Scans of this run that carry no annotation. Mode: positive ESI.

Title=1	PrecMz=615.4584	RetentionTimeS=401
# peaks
{315.192, 100}
{319.222, 45}
{316.195, 24}
{357.228, 21}
{239.129, 19}
{343.228, 17}
{80.948, 16}
{277.108, 16}
{359.267, 16}
{249.912, 15}
{320.218, 14}
{245.142, 13}
{515.238, 13}
{297.244, 13}
{421.221, 13}
{302.850, 12}
{345.241, 12}
{323.258, 12}
{289.139, 12}
{321.240, 12}
{229.778, 11}
{265.309, 11}
{317.956, 11}
{579.403, 11}
{583.852, 11}
{339.236, 11}
{516.114, 10}
{311.126, 10}
{314.978, 10}
{324.268, 10}
{581.290, 10}
{519.362, 9}
{601.254, 9}
{613.423, 9}
{301.009, 9}
{545.131, 9}

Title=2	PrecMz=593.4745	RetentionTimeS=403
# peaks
{323.260, 100}
{293.207, 83}
{345.237, 59}
{294.214, 55}
{321.240, 47}
{343.215, 47}
{407.150, 44}
{355.235, 43}
{268.095, 42}
{297.253, 41}
{353.189, 37}
{590.418, 33}
{368.184, 33}
{231.221, 32}
{319.225, 31}
{299.263, 31}
{341.180, 30}
{371.183, 29}
{368.158, 29}
{369.169, 29}
{177.012, 27}
{301.168, 27}
{352.180, 27}
{171.109, 26}
{231.030, 26}
{365.245, 26}
{223.107, 25}
{285.178, 25}
{294.130, 25}
{373.221, 25}
{341.248, 25}
{357.213, 25}
{302.166, 24}
{355.202, 23}
{367.147, 23}
{165.126, 23}

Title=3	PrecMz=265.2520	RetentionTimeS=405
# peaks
{265.249, 100}
{234.141, 27}
{127.115, 25}
{95.080, 25}
{241.137, 23}
{149.130, 22}
{226.071, 22}
{247.243, 21}
{163.144, 15}
{262.261, 15}
{203.842, 13}
{251.107, 7}

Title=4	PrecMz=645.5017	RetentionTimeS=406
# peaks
{345.238, 100}
{346.241, 40}
{343.220, 37}
{341.201, 18}
{320.217, 16}
{342.206, 15}
{215.225, 14}
{344.224, 13}
{640.390, 13}
{276.162, 13}
{177.107, 12}
{318.051, 12}
{339.207, 11}
{603.351, 11}
{302.145, 11}
{343.257, 11}
{579.421, 11}
{358.223, 10}
{239.128, 10}
{285.160, 10}
{541.354, 10}
{283.133, 9}
{585.259, 9}
{343.091, 9}
{421.217, 9}
{627.457, 9}
{459.292, 9}
{555.385, 8}
{607.504, 8}
{397.139, 8}
{481.260, 8}
{540.332, 8}
{302.020, 8}
{342.753, 8}
{346.173, 8}
{347.220, 8}

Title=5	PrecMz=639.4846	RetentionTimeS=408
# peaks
{343.223, 100}
{344.223, 38}
{275.160, 25}
{355.217, 22}
{373.230, 22}
{338.208, 20}
{457.326, 20}
{304.191, 19}
{338.099, 17}
{307.190, 15}
{639.479, 15}
{292.234, 15}
{335.181, 15}
{637.320, 14}
{135.113, 14}
{305.239, 14}
{378.219, 14}
{374.221, 14}
{319.187, 13}
{357.230, 13}
{636.397, 13}
{337.205, 13}
{356.230, 13}
{267.126, 12}
{323.277, 12}
{367.898, 12}
{636.435, 12}
{295.099, 12}
{321.215, 12}
{345.231, 12}
{423.043, 12}
{463.220, 12}
{635.515, 12}
{279.100, 12}
{340.222, 12}
{636.477, 12}

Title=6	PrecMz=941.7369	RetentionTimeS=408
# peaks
{343.218, 100}
{641.460, 91}
{344.230, 58}
{345.233, 53}
{315.108, 33}
{343.263, 31}
{95.910, 28}
{563.289, 28}
{356.229, 26}
{880.587, 26}
{729.430, 25}
{739.462, 25}
{340.200, 25}
{764.391, 25}
{301.223, 24}
{381.163, 24}
{365.188, 23}
{545.340, 23}
{321.232, 22}
{379.159, 22}
{409.126, 22}
{659.451, 22}
{603.977, 21}
{638.465, 20}
{644.391, 20}
{693.424, 20}
{722.446, 20}
{640.486, 20}
{337.200, 19}
{341.205, 19}
{642.473, 19}
{570.470, 18}
{542.391, 18}
{762.408, 18}
{789.358, 18}
{353.181, 17}

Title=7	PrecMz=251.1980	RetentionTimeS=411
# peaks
{251.196, 100}
{159.119, 27}
{149.130, 26}
{196.108, 25}
{167.104, 25}
{177.118, 25}
{207.139, 24}
{121.107, 22}
{149.093, 22}
{233.208, 21}
{210.091, 21}
{153.089, 21}
{163.149, 19}
{108.089, 19}
{175.953, 19}
{107.081, 18}
{229.998, 17}
{147.073, 15}
{233.183, 14}
{191.179, 13}
{181.122, 8}
{210.974, 6}
{185.927, 5}
{163.086, 4}
{245.896, 2}

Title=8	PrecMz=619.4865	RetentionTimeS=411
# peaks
{321.238, 100}
{203.176, 23}
{322.242, 19}
{340.232, 18}
{254.826, 16}
{604.420, 16}
{319.226, 15}
{559.351, 15}
{335.187, 14}
{577.332, 14}
{194.974, 13}
{358.220, 13}
{453.122, 13}
{567.287, 13}
{243.079, 12}
{248.891, 12}
{336.196, 12}
{322.287, 12}
{267.174, 11}
{350.213, 11}
{348.233, 10}
{450.156, 10}
{583.352, 10}
{539.265, 9}
{323.252, 9}
{324.834, 9}
{337.192, 9}
{579.258, 9}
{389.161, 8}
{321.973, 7}
{418.178, 6}
{325.188, 5}
{570.839, 3}

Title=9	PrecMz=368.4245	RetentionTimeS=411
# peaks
{368.423, 100}
{301.175, 28}
{280.896, 21}
{199.037, 20}
{242.129, 20}
{366.195, 20}
{151.110, 19}
{302.141, 19}
{342.760, 18}
{83.082, 18}
{303.134, 17}
{340.955, 17}
{111.116, 15}
{323.152, 15}
{321.161, 14}
{257.138, 14}
{325.192, 14}
{275.148, 13}
{292.961, 13}
{298.160, 11}
{219.013, 11}
{236.052, 11}
{196.906, 10}
{352.385, 9}
{299.128, 5}
{329.205, 3}

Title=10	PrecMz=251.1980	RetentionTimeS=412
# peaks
{251.199, 100}
{151.144, 10}
{97.101, 9}
{133.087, 9}
{107.081, 7}
{101.060, 7}
{245.114, 6}
{89.933, 6}
{99.020, 6}
{195.108, 5}
{214.957, 5}
{113.895, 5}
{216.177, 4}

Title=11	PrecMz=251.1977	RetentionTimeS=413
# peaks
{251.200, 100}
{190.951, 25}
{247.179, 23}
{134.101, 18}
{196.123, 18}
{188.921, 17}
{160.124, 16}
{181.122, 16}
{123.112, 13}
{235.246, 11}
{235.201, 10}
{106.072, 10}
{135.116, 9}
{141.172, 5}

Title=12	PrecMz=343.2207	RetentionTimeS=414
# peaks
{343.223, 100}
{303.158, 20}
{221.187, 18}
{341.282, 17}
{225.086, 16}
{263.770, 16}
{341.128, 15}
{237.116, 14}
{305.246, 14}
{309.117, 13}
{341.169, 12}
{171.171, 12}
{337.204, 11}
{205.096, 9}
{293.162, 9}
{241.103, 5}

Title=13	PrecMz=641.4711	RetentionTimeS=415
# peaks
{343.223, 100}
{345.236, 21}
{344.221, 20}
{293.207, 11}
{421.192, 11}
{295.189, 11}
{323.256, 10}
{236.070, 10}
{321.245, 10}
{344.261, 10}
{299.259, 9}
{439.248, 9}
{263.241, 8}
{385.300, 8}
{639.445, 8}
{347.268, 8}
{171.126, 7}
{637.481, 7}
{341.273, 7}
{331.218, 7}
{410.208, 7}
{297.230, 7}
{307.266, 7}
{343.136, 7}
{342.268, 7}
{344.072, 7}
{346.244, 6}
{490.694, 6}
{607.460, 6}
{343.814, 6}
{344.168, 5}
{388.205, 5}
{549.442, 5}
{322.238, 4}
{403.248, 4}
{343.372, 4}

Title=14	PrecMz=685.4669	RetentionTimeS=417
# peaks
{321.241, 100}
{322.240, 40}
{286.246, 18}
{319.219, 17}
{421.184, 13}
{321.289, 11}
{374.297, 10}
{681.996, 10}
{295.196, 10}
{323.256, 9}
{604.406, 9}
{148.982, 8}
{322.277, 8}
{320.239, 7}
{683.357, 7}
{322.124, 6}
{447.230, 6}
{547.487, 6}
{403.180, 5}
{404.171, 5}
{424.749, 5}
{287.232, 5}
{647.255, 5}
{656.559, 4}
{323.735, 4}
{383.207, 3}
{669.063, 3}
{645.784, 3}

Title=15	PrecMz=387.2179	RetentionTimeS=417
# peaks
{148.987, 100}
{387.218, 56}
{166.997, 20}
{385.291, 12}
{150.984, 10}
{345.190, 9}
{149.992, 8}
{89.068, 8}
{350.373, 8}
{239.233, 7}
{384.801, 7}
{267.087, 6}
{280.274, 6}
{275.251, 6}
{303.151, 6}
{280.231, 5}
{133.012, 5}
{258.252, 4}
{319.155, 4}
{307.257, 4}
{329.267, 4}
{385.425, 4}
{133.028, 3}

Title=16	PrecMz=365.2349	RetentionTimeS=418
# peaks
{239.239, 100}
{95.084, 96}
{109.100, 58}
{83.087, 56}
{137.135, 38}
{81.072, 36}
{139.134, 36}
{275.152, 35}
{113.118, 34}
{85.098, 34}
{237.107, 33}
{305.190, 30}
{240.243, 29}
{241.267, 29}
{322.241, 27}
{97.097, 26}
{363.367, 26}
{294.939, 25}
{151.093, 24}
{165.167, 23}
{179.188, 22}
{228.057, 18}
{317.137, 17}
{111.118, 14}
{238.078, 14}

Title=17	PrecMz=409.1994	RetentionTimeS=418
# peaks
{409.201, 100}
{239.231, 12}
{388.200, 9}
{344.803, 9}
{346.163, 9}
{225.080, 8}
{309.351, 7}
{152.959, 6}
{407.339, 6}
{240.247, 5}
{299.156, 5}
{407.182, 4}
{278.287, 4}
{95.084, 4}

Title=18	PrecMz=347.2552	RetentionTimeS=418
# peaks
{237.217, 100}
{137.138, 81}
{168.043, 80}
{183.821, 79}
{296.121, 76}
{255.223, 67}
{240.184, 62}
{329.260, 58}
{93.069, 55}
{306.278, 51}
{271.203, 49}
{293.084, 49}
{309.173, 48}
{328.279, 43}
{219.078, 42}
{338.223, 42}
{307.218, 41}
{311.267, 33}
{330.267, 33}
{245.183, 31}
{329.292, 20}
{345.187, 20}
{111.968, 7}

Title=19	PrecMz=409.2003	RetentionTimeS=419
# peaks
{409.202, 100}
{298.356, 10}
{138.134, 9}
{240.240, 9}
{199.818, 8}
{267.295, 7}
{309.351, 7}
{239.236, 6}
{407.238, 6}
{290.208, 6}
{344.227, 6}
{282.131, 6}
{384.193, 4}
{313.389, 3}
{287.708, 2}

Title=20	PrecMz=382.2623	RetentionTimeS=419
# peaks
{239.235, 100}
{103.077, 39}
{259.109, 39}
{144.036, 37}
{101.060, 34}
{109.103, 30}
{373.217, 30}
{95.082, 29}
{240.241, 29}
{83.084, 27}
{221.885, 26}
{365.230, 26}
{258.246, 24}
{257.247, 23}
{347.195, 22}
{321.243, 21}
{343.221, 20}
{242.299, 10}

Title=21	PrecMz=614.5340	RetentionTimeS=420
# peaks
{299.253, 100}
{282.248, 52}
{217.202, 47}
{235.208, 40}
{300.258, 37}
{316.281, 37}
{240.240, 35}
{133.094, 33}
{253.220, 33}
{313.213, 32}
{250.132, 30}
{552.363, 30}
{166.088, 29}
{421.184, 29}
{187.130, 28}
{194.168, 28}
{301.257, 28}
{197.121, 27}
{189.131, 26}
{576.344, 24}
{151.110, 24}
{155.145, 24}
{123.112, 23}
{407.676, 23}
{169.117, 22}
{321.239, 22}
{155.110, 22}
{211.075, 22}
{251.202, 21}
{387.226, 21}
{545.177, 21}
{579.283, 21}
{143.103, 20}
{305.204, 20}
{455.173, 20}
{309.281, 19}

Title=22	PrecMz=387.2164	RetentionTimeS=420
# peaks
{148.988, 100}
{387.214, 37}
{167.000, 8}
{131.002, 7}
{149.023, 7}
{102.954, 6}
{325.167, 6}
{151.120, 6}
{385.363, 6}
{282.111, 6}
{139.098, 6}
{372.323, 5}
{221.216, 5}
{97.990, 5}
{275.258, 5}
{258.243, 5}
{199.057, 5}
{106.071, 5}
{351.282, 5}
{177.982, 5}
{149.190, 4}
{150.895, 4}
{385.179, 4}
{239.239, 4}
{150.981, 4}
{151.013, 4}
{257.248, 4}
{307.152, 4}
{149.979, 4}
{385.425, 4}
{343.302, 4}
{334.271, 3}
{353.181, 3}
{385.285, 3}
{148.141, 3}

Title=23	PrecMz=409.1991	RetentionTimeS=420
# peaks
{409.200, 100}
{289.024, 8}
{240.289, 8}
{356.169, 7}
{307.131, 7}
{222.116, 7}
{114.088, 6}
{325.210, 5}
{350.191, 5}
{204.797, 5}
{407.282, 5}
{382.196, 4}
{176.880, 4}
{308.146, 4}
{404.479, 4}
{173.989, 3}
{285.718, 3}
{386.230, 2}

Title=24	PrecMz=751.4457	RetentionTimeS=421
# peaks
{387.215, 100}
{388.219, 41}
{148.987, 39}
{713.948, 21}
{449.246, 20}
{455.321, 20}
{177.115, 17}
{449.402, 17}
{311.294, 16}
{501.166, 16}
{404.171, 15}
{315.931, 15}
{733.414, 15}
{553.312, 14}
{409.197, 13}
{435.370, 13}
{270.120, 13}
{476.175, 13}
{389.228, 13}
{549.330, 13}
{403.184, 12}
{411.191, 12}
{453.232, 12}
{411.099, 11}
{530.301, 11}
{747.544, 10}
{382.251, 10}
{449.305, 10}
{653.497, 10}
{355.212, 9}
{435.262, 8}
{388.679, 8}
{421.188, 8}
{384.267, 7}
{701.398, 5}
{149.152, 4}

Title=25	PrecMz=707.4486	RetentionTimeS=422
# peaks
{409.202, 100}
{410.199, 43}
{563.299, 14}
{317.226, 13}
{331.218, 11}
{369.242, 11}
{433.211, 11}
{439.193, 11}
{607.872, 11}
{692.085, 10}
{302.021, 10}
{439.221, 10}
{623.346, 10}
{259.753, 10}
{345.224, 10}
{366.154, 9}
{391.294, 9}
{438.000, 8}
{450.094, 8}
{411.196, 8}
{579.269, 8}
{401.275, 8}
{457.109, 8}
{653.294, 8}
{247.076, 7}
{347.258, 7}
{373.225, 7}
{511.073, 7}
{705.433, 7}
{421.181, 7}
{647.499, 7}
{403.189, 6}
{355.228, 6}
{412.192, 6}
{407.190, 6}
{705.322, 5}

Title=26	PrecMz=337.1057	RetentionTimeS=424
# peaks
{337.103, 100}
{293.131, 90}
{280.034, 54}
{314.149, 54}
{171.994, 52}
{309.180, 51}
{291.120, 48}
{107.085, 48}
{174.013, 45}
{165.009, 44}
{319.273, 43}
{103.047, 42}
{163.033, 42}
{316.146, 41}
{311.702, 40}
{278.874, 40}
{275.198, 39}
{279.157, 39}
{327.182, 37}
{274.121, 36}
{297.172, 36}
{178.122, 35}
{311.132, 35}
{185.007, 29}
{273.111, 28}
{151.106, 27}
{335.250, 25}
{302.304, 25}
{333.759, 23}
{309.138, 21}
{295.113, 20}
{229.106, 16}
{236.202, 6}

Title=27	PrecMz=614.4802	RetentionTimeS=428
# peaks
{415.255, 100}
{614.480, 82}
{133.084, 74}
{371.790, 50}
{417.248, 46}
{279.173, 42}
{394.229, 42}
{581.189, 42}
{321.233, 42}
{323.252, 41}
{160.950, 39}
{530.347, 39}
{467.130, 38}
{337.127, 37}
{87.044, 36}
{353.125, 36}
{389.185, 35}
{309.141, 34}
{309.246, 34}
{337.097, 34}
{416.249, 31}
{493.863, 31}
{532.978, 31}
{597.459, 31}
{608.092, 31}
{177.113, 29}
{593.290, 29}
{308.247, 28}
{497.594, 28}
{379.271, 28}
{461.062, 28}
{343.246, 27}
{255.229, 26}
{481.574, 26}
{311.161, 23}
{579.421, 21}

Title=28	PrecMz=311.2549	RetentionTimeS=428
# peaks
{269.186, 100}
{287.198, 67}
{270.190, 34}
{309.180, 31}
{311.257, 26}
{178.072, 24}
{293.244, 24}
{269.240, 21}
{292.217, 20}
{225.104, 20}
{242.067, 19}
{288.207, 19}
{170.197, 17}
{299.803, 17}
{258.080, 15}
{139.040, 14}
{271.212, 14}
{292.264, 14}
{288.102, 13}
{173.127, 13}
{193.160, 13}
{272.038, 12}
{297.247, 12}
{233.147, 12}
{257.138, 12}
{282.097, 12}
{307.110, 9}
{289.153, 6}
{271.740, 5}
{281.126, 5}
{269.728, 4}

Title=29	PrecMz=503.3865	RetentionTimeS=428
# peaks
{257.186, 100}
{269.191, 58}
{258.193, 32}
{166.124, 24}
{239.135, 24}
{489.155, 23}
{198.227, 22}
{500.396, 20}
{388.801, 20}
{373.229, 19}
{457.164, 18}
{194.054, 18}
{287.202, 18}
{190.095, 18}
{357.231, 18}
{455.224, 17}
{479.069, 17}
{306.132, 17}
{347.180, 17}
{270.188, 16}
{421.199, 16}
{235.201, 15}
{342.212, 15}
{320.125, 14}
{365.287, 14}
{336.798, 14}
{275.200, 13}
{404.359, 13}
{419.155, 13}
{462.262, 13}
{488.404, 13}
{233.171, 13}
{236.948, 13}
{304.180, 12}
{378.269, 12}
{389.922, 11}

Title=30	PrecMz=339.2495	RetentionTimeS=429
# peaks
{339.249, 100}
{337.222, 23}
{311.142, 23}
{320.214, 20}
{309.169, 18}
{337.107, 17}
{103.053, 16}
{214.098, 16}
{162.995, 15}
{289.241, 15}
{297.176, 15}
{297.241, 15}
{257.135, 14}
{261.078, 14}
{275.156, 13}
{313.128, 13}
{337.167, 13}
{310.177, 13}
{254.848, 13}
{156.010, 12}
{97.066, 12}
{231.051, 12}
{303.304, 12}
{332.148, 12}
{298.124, 11}
{313.174, 11}
{257.113, 11}
{255.102, 11}
{298.170, 11}
{247.207, 10}
{269.082, 10}
{261.136, 10}
{173.012, 10}
{263.208, 10}
{269.193, 9}
{288.153, 9}

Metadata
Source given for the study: Homo sapiens
Mass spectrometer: maXis
Preparation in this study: Products extracted in 50:50 ethanol/water, dried, resuspended with internal standards (fluconazole, amitriptyline); UPLC C18 column, maXis Q-TOF, positive ESI, data-dependent MS/MS, m/z 80-2000.
Sample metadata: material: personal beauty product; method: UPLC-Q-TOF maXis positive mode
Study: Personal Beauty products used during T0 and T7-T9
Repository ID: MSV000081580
